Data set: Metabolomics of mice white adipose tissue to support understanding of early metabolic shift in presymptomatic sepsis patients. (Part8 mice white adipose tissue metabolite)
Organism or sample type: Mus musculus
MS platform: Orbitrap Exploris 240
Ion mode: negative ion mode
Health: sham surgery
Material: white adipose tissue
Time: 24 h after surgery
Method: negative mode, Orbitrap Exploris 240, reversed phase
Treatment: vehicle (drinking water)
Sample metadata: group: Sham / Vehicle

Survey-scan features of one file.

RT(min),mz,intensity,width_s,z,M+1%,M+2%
10.99,256.921,4.2e4,38,-,-,-
10.99,83.931,4.0e4,46,-,-,-
11.00,673.743,4.0e4,51,-,-,-
11.02,175.961,4.9e4,18,-,-,-
11.03,219.951,1.2e5,14,-,-,-
11.03,102.934,9.0e4,6,-,-,-
11.04,690.750,4.8e4,57,-,-,-
11.04,149.004,4.6e4,39,-,-,-
11.04,186.114,3.9e4,7,-,-,-
11.04,147.942,3.6e4,37,-,-,-
11.04,530.792,3.6e4,24,-,-,-
11.05,223.901,9.2e4,3,-,-,-
11.05,669.749,4.7e4,32,-,-,-
11.05,372.901,3.9e4,14,-,-,-
11.06,141.936,3.6e4,5,-,-,-
11.07,566.347,1.6e5,5,1,39,-
11.08,327.906,3.8e4,30,-,-,-
11.09,302.874,4.1e4,26,-,-,-
11.09,147.939,4.0e4,205,-,-,-
11.09,204.897,3.6e4,20,-,-,-
11.11,612.749,3.7e4,7,-,-,-
11.12,582.881,3.8e4,26,-,-,-
11.12,193.997,3.7e4,5,-,-,-
11.12,468.816,3.5e4,10,-,-,-
11.13,257.920,4.2e4,33,-,-,-
11.13,541.824,4.2e4,21,-,-,-
11.13,176.949,4.0e4,54,-,-,-
11.13,172.894,3.7e4,20,-,-,-
11.13,248.922,3.5e4,10,-,-,-
11.14,223.901,1.1e5,5,-,-,-
11.14,518.831,4.3e4,112,-,-,-
11.14,118.993,4.0e4,9,-,-,-
11.14,355.849,3.8e4,20,-,-,-
11.15,417.848,3.8e4,11,-,-,-
11.16,186.934,4.4e4,36,-,-,-
11.16,588.818,3.6e4,5,-,-,-
11.17,251.938,4.0e4,158,-,-,-
11.18,209.919,4.5e4,11,-,-,-
11.19,576.862,4.4e4,91,-,-,-
11.19,452.923,3.9e4,23,-,-,-
11.19,539.825,3.9e4,4,-,-,-
11.21,127.942,4.0e4,8,-,-,-
11.21,403.849,3.6e4,37,-,-,-
11.23,206.855,4.9e4,51,-,-,-
11.23,318.872,3.7e4,4,-,-,-
11.24,173.876,3.8e4,8,-,-,-
11.25,380.922,3.9e4,11,-,-,-
11.25,101.981,3.6e4,13,-,-,-
11.26,184.890,4.0e4,51,-,-,-
11.26,159.887,3.8e4,66,-,-,-
11.26,522.777,3.7e4,17,-,-,-
11.27,538.826,3.5e4,28,-,-,-
11.28,274.960,4.1e4,34,-,-,-
11.28,118.993,3.8e4,54,-,-,-
11.30,219.951,1.0e5,15,-,-,-
11.30,302.874,3.6e4,9,-,-,-
11.30,216.870,3.5e4,15,-,-,-
11.31,174.926,4.0e4,20,-,-,-
11.31,141.936,3.9e4,9,-,-,-
11.31,320.834,3.7e4,13,-,-,-
11.31,748.724,3.7e4,54,-,-,-
11.31,343.893,3.7e4,53,-,-,-
11.32,180.919,3.5e4,10,-,-,-
11.33,175.962,6.4e4,16,-,-,-
11.33,294.954,6.1e4,72,-,-,-
11.33,218.952,4.0e4,61,-,-,-
11.33,673.742,3.7e4,11,-,-,-
11.35,223.901,1.3e5,20,-,-,-
11.35,515.823,4.5e4,28,-,-,-
11.35,538.801,3.9e4,32,-,-,-
11.35,464.164,3.9e4,5,-,-,-
11.35,407.879,3.7e4,17,-,-,-
11.35,186.934,3.6e4,34,-,-,-
11.35,292.883,3.6e4,15,-,-,-
11.36,102.933,7.4e4,7,-,-,-
11.36,262.858,3.7e4,28,-,-,-
11.37,238.858,3.8e4,11,-,-,-
11.39,308.864,4.7e4,28,-,-,-
11.40,333.864,4.2e4,16,-,-,-
11.40,276.896,4.0e4,6,-,-,-
11.40,178.904,3.5e4,25,-,-,-
11.41,156.895,4.9e4,80,-,-,-
11.41,598.854,4.3e4,27,-,-,-
11.41,256.867,4.0e4,56,-,-,-
11.41,617.767,3.8e4,29,-,-,-
11.43,154.974,3.5e4,9,-,-,-
11.45,358.841,5.4e4,53,-,-,-
11.45,496.790,5.3e4,97,-,-,-
11.45,83.931,5.1e4,16,-,-,-
11.45,86.947,4.1e4,16,-,-,-
11.45,284.878,4.1e4,8,-,-,-
11.45,171.947,3.9e4,12,-,-,-
11.45,166.994,3.8e4,37,-,-,-
11.46,294.869,5.1e4,191,-,-,-
11.46,147.935,4.2e4,22,-,-,-
11.46,365.884,4.0e4,14,-,-,-
11.46,187.097,3.9e4,7,-,-,-
11.46,162.934,3.7e4,32,-,-,-
11.47,557.871,3.6e4,5,-,-,-
11.48,394.817,4.2e4,31,-,-,-
